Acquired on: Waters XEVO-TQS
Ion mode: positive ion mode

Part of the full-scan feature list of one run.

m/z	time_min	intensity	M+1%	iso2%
358.181	8.34	4.5e7	-	-
659.219	8.34	3.2e7	-	-
832.582	8.38	8.7e7	-	-
832.390	8.38	8.7e7	-	-
832.454	8.38	8.6e7	-	-
832.198	8.38	8.5e7	-	-
832.646	8.38	8.1e7	-	-
700.512	8.41	8.5e7	-	-
700.255	8.41	8.4e7	-	-
700.576	8.41	8.3e7	-	-
700.448	8.41	8.1e7	-	-
744.364	8.41	8.0e7	-	-
744.557	8.41	7.8e7	-	-
700.191	8.41	7.7e7	-	-
700.063	8.41	7.6e7	-	-
700.640	8.41	7.3e7	-	-
700.704	8.41	7.3e7	-	-
700.127	8.41	7.0e7	-	-
699.999	8.41	6.2e7	-	-
657.811	8.41	5.7e7	-	-
658.003	8.41	5.2e7	-	-
657.939	8.41	5.1e7	-	-
658.131	8.41	4.8e7	-	-
658.643	8.41	4.7e7	-	-
658.067	8.41	4.6e7	-	-
658.387	8.41	4.4e7	-	-
658.195	8.41	4.4e7	-	-
658.835	8.41	4.3e7	-	-
658.323	8.41	4.1e7	-	-
658.259	8.41	4.0e7	-	-
804.862	8.41	3.4e7	-	-
658.963	8.45	4.2e7	-	-
658.899	8.45	4.1e7	-	-
654.353	8.45	3.9e7	-	-
809.599	8.51	4.4e7	-	-
809.791	8.51	3.8e7	-	-
659.027	8.51	3.8e7	-	-
810.367	8.51	3.4e7	-	-
837.447	8.51	3.4e7	-	-
368.042	8.55	7.5e7	-	-
846.153	8.55	3.6e7	-	-
146.361	8.62	5.3e7	-	-
847.562	8.62	4.4e7	-	-
363.432	8.65	8.2e7	-	-
363.560	8.65	5.3e7	-	-
144.312	8.65	4.4e7	-	-
810.175	8.65	3.8e7	-	-
761.073	8.65	3.6e7	-	-
802.557	8.65	3.6e7	-	-
145.529	8.68	6.4e7	-	-
577.977	8.68	5.5e7	-	-
576.120	8.68	5.1e7	-	-
802.173	8.68	5.1e7	-	-
575.928	8.68	5.0e7	-	-
847.242	8.68	4.8e7	-	-
802.301	8.68	4.8e7	-	-
786.937	8.68	4.2e7	-	-
802.429	8.68	4.0e7	-	-
147.450	8.72	7.7e7	-	-
578.105	8.72	5.5e7	-	-
576.056	8.72	5.0e7	-	-
683.866	8.82	8.0e7	-	-
683.802	8.82	7.6e7	-	-
683.739	8.82	7.4e7	-	-
685.659	8.85	8.5e7	-	-
685.595	8.85	8.2e7	-	-
685.723	8.85	7.9e7	-	-
685.787	8.85	7.8e7	-	-
685.851	8.85	7.3e7	-	-
685.979	8.85	7.1e7	-	-
685.915	8.85	6.7e7	-	-
686.235	8.85	6.0e7	-	-
686.043	8.85	6.0e7	-	-
686.107	8.85	5.9e7	-	-
789.754	8.85	5.9e7	-	-
789.818	8.85	5.0e7	-	-
610.628	8.89	7.6e7	-	-
612.228	8.89	6.5e7	-	-
612.356	8.89	6.0e7	-	-
603.521	8.89	5.7e7	-	-
603.649	8.89	4.8e7	-	-
612.100	8.92	6.7e7	-	-
612.036	8.92	6.7e7	-	-
611.908	8.92	6.6e7	-	-
611.844	8.92	6.3e7	-	-
611.972	8.92	6.2e7	-	-
611.716	8.92	5.8e7	-	-
612.484	8.92	5.7e7	-	-
846.986	8.96	5.4e7	-	-
655.826	8.96	5.2e7	-	-
802.237	8.99	5.6e7	-	-
760.113	8.99	4.0e7	-	-
804.670	8.99	3.5e7	-	-
789.497	9.02	8.8e7	-	-
363.304	9.02	8.7e7	-	-
147.450	9.02	8.7e7	-	-
789.561	9.02	8.3e7	-	-
363.496	9.02	6.5e7	-	-
655.762	9.02	5.2e7	-	-
578.361	9.02	4.2e7	-	-
790.202	9.02	4.1e7	-	-
577.145	9.06	8.5e7	-	-
577.977	9.06	8.3e7	-	-
577.081	9.06	8.2e7	-	-
577.657	9.06	8.1e7	-	-
577.017	9.06	7.8e7	-	-
578.041	9.06	7.5e7	-	-
575.992	9.06	7.2e7	-	-
145.529	9.06	7.2e7	-	-
577.721	9.06	7.1e7	-	-
577.785	9.06	6.6e7	-	-
578.105	9.06	6.5e7	-	-
576.056	9.06	6.4e7	-	-
577.913	9.06	6.4e7	-	-
576.120	9.06	6.3e7	-	-
575.928	9.06	6.2e7	-	-
601.153	9.06	6.2e7	-	-
847.946	9.06	6.2e7	-	-
601.089	9.06	6.1e7	-	-
576.953	9.06	6.1e7	-	-
577.849	9.06	6.0e7	-	-
578.169	9.06	5.6e7	-	-
578.297	9.06	5.6e7	-	-
576.184	9.06	5.6e7	-	-
575.864	9.06	5.4e7	-	-
655.698	9.06	5.4e7	-	-
576.248	9.06	5.4e7	-	-
655.890	9.06	5.3e7	-	-
363.560	9.06	5.3e7	-	-
578.233	9.06	5.3e7	-	-
576.312	9.06	4.9e7	-	-
602.049	9.06	4.7e7	-	-
601.985	9.06	4.3e7	-	-
602.177	9.06	4.2e7	-	-
146.297	9.06	4.2e7	-	-
576.504	9.06	3.9e7	-	-
716.004	9.06	3.4e7	-	-
814.913	9.09	7.5e7	-	-
789.625	9.09	7.1e7	-	-
847.242	9.09	6.1e7	-	-
358.245	9.09	5.9e7	-	-
847.434	9.09	5.8e7	-	-
657.682	9.09	5.3e7	-	-
657.618	9.09	5.2e7	-	-
604.162	9.09	4.7e7	-	-
657.747	9.09	4.7e7	-	-
604.226	9.09	4.5e7	-	-
576.376	9.09	4.2e7	-	-
790.138	9.09	3.7e7	-	-
847.306	9.13	6.5e7	-	-
847.370	9.13	6.3e7	-	-
847.050	9.13	5.3e7	-	-
847.818	9.13	4.9e7	-	-
761.073	9.13	3.8e7	-	-
820.354	9.13	3.7e7	-	-
804.734	9.13	3.4e7	-	-
805.118	9.13	3.3e7	-	-
850.059	9.16	8.5e7	-	-
575.160	9.16	8.5e7	-	-
814.785	9.16	8.4e7	-	-
849.866	9.16	8.4e7	-	-
846.473	9.16	8.4e7	-	-
575.032	9.16	8.4e7	-	-
846.602	9.16	8.3e7	-	-
577.593	9.16	8.2e7	-	-
846.794	9.16	8.1e7	-	-
849.995	9.16	8.0e7	-	-
849.930	9.16	7.9e7	-	-
848.074	9.16	7.9e7	-	-
575.672	9.16	7.8e7	-	-
846.730	9.16	7.8e7	-	-
846.409	9.16	7.7e7	-	-
601.473	9.16	7.3e7	-	-
846.345	9.16	7.3e7	-	-
848.010	9.16	7.2e7	-	-
846.858	9.16	7.1e7	-	-
601.345	9.16	7.0e7	-	-
575.800	9.16	7.0e7	-	-
601.281	9.16	7.0e7	-	-
601.409	9.16	6.9e7	-	-
601.537	9.16	6.8e7	-	-
846.281	9.16	6.7e7	-	-
575.736	9.16	6.6e7	-	-
574.968	9.16	6.5e7	-	-
601.217	9.16	6.4e7	-	-
847.498	9.16	6.3e7	-	-
846.922	9.16	6.3e7	-	-
603.393	9.16	6.2e7	-	-
601.601	9.16	6.1e7	-	-
846.217	9.16	6.1e7	-	-
601.665	9.16	5.9e7	-	-
603.457	9.16	5.9e7	-	-
847.562	9.16	5.8e7	-	-
847.690	9.16	5.7e7	-	-
601.024	9.16	5.5e7	-	-
847.882	9.16	5.4e7	-	-
604.097	9.16	5.3e7	-	-
847.178	9.16	5.3e7	-	-
847.754	9.16	5.2e7	-	-
601.729	9.16	5.1e7	-	-
847.626	9.16	5.0e7	-	-
846.153	9.16	5.0e7	-	-
804.478	9.16	4.8e7	-	-
604.418	9.16	4.7e7	-	-
789.882	9.16	4.6e7	-	-
601.921	9.16	4.6e7	-	-
604.290	9.16	4.5e7	-	-
716.388	9.16	4.4e7	-	-
604.546	9.16	4.4e7	-	-
576.889	9.16	4.3e7	-	-
604.354	9.16	4.3e7	-	-
602.113	9.16	4.3e7	-	-
716.132	9.16	4.1e7	-	-
716.196	9.16	4.0e7	-	-
716.580	9.16	4.0e7	-	-
820.546	9.16	4.0e7	-	-
760.561	9.16	3.7e7	-	-
804.606	9.16	3.7e7	-	-
820.482	9.16	3.7e7	-	-
846.665	9.19	8.7e7	-	-
813.056	9.19	8.2e7	-	-
603.329	9.19	6.1e7	-	-
786.937	9.19	5.6e7	-	-
603.585	9.19	5.4e7	-	-
804.094	9.19	4.7e7	-	-
804.158	9.19	4.7e7	-	-
760.369	9.19	4.4e7	-	-
760.433	9.19	4.3e7	-	-
760.177	9.19	4.2e7	-	-
804.030	9.19	4.2e7	-	-
804.542	9.19	4.1e7	-	-
716.324	9.19	4.0e7	-	-
716.452	9.19	4.0e7	-	-
803.966	9.19	3.9e7	-	-
672.407	9.19	3.8e7	-	-
672.343	9.19	3.7e7	-	-
672.279	9.19	3.6e7	-	-
716.516	9.19	3.6e7	-	-
760.625	9.19	3.5e7	-	-
809.215	9.23	8.6e7	-	-
809.791	9.23	8.1e7	-	-
809.151	9.23	7.6e7	-	-
809.855	9.23	7.4e7	-	-
810.367	9.23	7.2e7	-	-
810.239	9.23	7.1e7	-	-
810.175	9.23	6.7e7	-	-
810.495	9.23	6.7e7	-	-
810.303	9.23	6.7e7	-	-
810.111	9.23	6.5e7	-	-
810.431	9.23	6.4e7	-	-
809.919	9.23	6.3e7	-	-
810.047	9.23	6.1e7	-	-
801.469	9.26	8.2e7	-	-
801.533	9.26	7.9e7	-	-
801.597	9.26	7.9e7	-	-
801.405	9.26	7.8e7	-	-
801.725	9.26	7.8e7	-	-
801.661	9.26	7.7e7	-	-
814.849	9.26	7.5e7	-	-
801.341	9.26	7.4e7	-	-
801.277	9.26	7.1e7	-	-
801.213	9.26	6.7e7	-	-
801.789	9.26	6.5e7	-	-
789.690	9.26	6.5e7	-	-
801.853	9.26	6.1e7	-	-
802.429	9.26	5.8e7	-	-
802.365	9.26	5.7e7	-	-
802.109	9.26	5.7e7	-	-
802.173	9.26	5.6e7	-	-
802.301	9.26	5.5e7	-	-
801.981	9.26	5.5e7	-	-
801.149	9.26	5.5e7	-	-
801.917	9.26	5.3e7	-	-
802.493	9.26	5.3e7	-	-
802.045	9.26	5.1e7	-	-
802.557	9.26	4.8e7	-	-
802.621	9.26	4.7e7	-	-
802.685	9.26	4.6e7	-	-
789.946	9.26	4.4e7	-	-
817.857	9.26	3.9e7	-	-
145.721	9.33	2.1e7	-	-
146.041	9.33	2.0e7	-	-
146.105	9.33	2.0e7	-	-
145.849	9.33	1.9e7	-	-
145.913	9.33	1.8e7	-	-
145.977	9.33	1.8e7	-	-
59.137	9.36	5.1e7	-	-
59.265	9.36	4.2e7	-	-
145.529	9.36	4.0e7	-	-
58.497	9.36	1.8e7	-	-
58.945	9.40	5.4e7	-	-
58.881	9.40	5.0e7	-	-
58.817	9.40	4.7e7	-	-
58.689	9.40	4.3e7	-	-
58.625	9.40	3.5e7	-	-
226.982	9.40	7.4e6	-	-
227.110	9.40	7.1e6	-	-
227.367	9.40	7.0e6	-	-
226.790	9.40	6.8e6	-	-
267.771	9.40	6.8e6	-	-
268.028	9.40	6.0e6	-	-
227.495	9.40	6.0e6	-	-
268.348	9.40	5.4e6	-	-
268.156	9.40	5.2e6	-	-
267.643	9.40	5.0e6	-	-
143.223	9.40	4.9e6	-	-
150.139	9.40	4.8e6	-	-
150.075	9.40	4.7e6	-	-
270.141	9.40	4.7e6	-	-
59.009	9.43	5.0e7	-	-
59.073	9.43	4.8e7	-	-
58.753	9.43	4.8e7	-	-
59.201	9.43	4.7e7	-	-
59.329	9.43	4.3e7	-	-
58.561	9.43	3.0e7	-	-
59.393	9.43	2.9e7	-	-
196.950	9.43	2.0e7	-	-
59.585	9.43	1.3e7	-	-
60.354	9.43	1.1e7	-	-
58.369	9.43	6.9e6	-	-
172.873	9.43	6.6e6	-	-
184.079	9.43	5.9e6	-	-
179.596	9.43	5.5e6	-	-
183.951	9.43	5.0e6	-	-
163.843	9.43	4.8e6	-	-
172.745	9.43	4.7e6	-	-
184.271	9.43	4.6e6	-	-
143.031	9.43	4.4e6	-	-
184.335	9.43	4.2e6	-	-
183.823	9.43	4.1e6	-	-
183.887	9.43	4.1e6	-	-
150.267	9.43	3.9e6	-	-
181.389	9.47	2.8e7	-	-
196.886	9.47	1.7e7	-	-
197.206	9.47	1.7e7	-	-
197.142	9.47	1.7e7	-	-
197.014	9.47	1.7e7	-	-
196.822	9.47	1.6e7	-	-
197.270	9.47	1.6e7	-	-
197.078	9.47	1.6e7	-	-
181.518	9.47	1.4e7	-	-
196.630	9.47	1.4e7	-	-
197.334	9.47	1.4e7	-	-
196.566	9.47	1.2e7	-	-
222.180	9.47	1.2e7	-	-
197.398	9.47	1.2e7	-	-
180.429	9.47	9.6e6	-	-
221.988	9.47	9.0e6	-	-
221.796	9.47	8.4e6	-	-
221.924	9.47	8.3e6	-	-
222.308	9.47	7.9e6	-	-
222.372	9.47	7.8e6	-	-
139.253	9.47	7.6e6	-	-
221.732	9.47	7.1e6	-	-
180.237	9.47	6.9e6	-	-
180.045	9.47	6.7e6	-	-
221.668	9.47	5.6e6	-	-
173.321	9.47	5.6e6	-	-
150.395	9.47	5.5e6	-	-
180.109	9.47	5.2e6	-	-
142.903	9.47	5.2e6	-	-
222.500	9.47	5.2e6	-	-
149.819	9.47	5.2e6	-	-
138.612	9.47	4.8e6	-	-
197.527	9.47	4.8e6	-	-
164.292	9.47	4.5e6	-	-
182.286	9.47	4.3e6	-	-
182.350	9.47	4.2e6	-	-
181.966	9.47	4.0e6	-	-
179.917	9.47	4.0e6	-	-
143.095	9.47	3.8e6	-	-
165.188	9.47	3.5e6	-	-
184.527	9.47	3.3e6	-	-
181.261	9.50	4.6e7	-	-
180.941	9.50	4.0e7	-	-
181.197	9.50	3.7e7	-	-
181.325	9.50	3.5e7	-	-
196.694	9.50	1.3e7	-	-
196.502	9.50	1.1e7	-	-
138.933	9.50	7.0e6	-	-
139.061	9.50	6.8e6	-	-
139.125	9.50	6.7e6	-	-
138.997	9.50	6.5e6	-	-
138.804	9.50	6.4e6	-	-
138.869	9.50	6.2e6	-	-
182.094	9.50	5.1e6	-	-
182.030	9.50	4.8e6	-	-
181.838	9.50	4.8e6	-	-
181.902	9.50	4.8e6	-	-
180.877	9.53	4.1e7	-	-
180.813	9.53	4.0e7	-	-
180.749	9.53	3.7e7	-	-
180.685	9.53	3.4e7	-	-
156.095	9.53	6.8e6	-	-
155.967	9.53	6.3e6	-	-
138.676	9.53	5.9e6	-	-
182.158	9.53	4.6e6	-	-
98.203	9.53	4.4e6	-	-
97.691	9.53	4.4e6	-	-
97.883	9.53	4.3e6	-	-
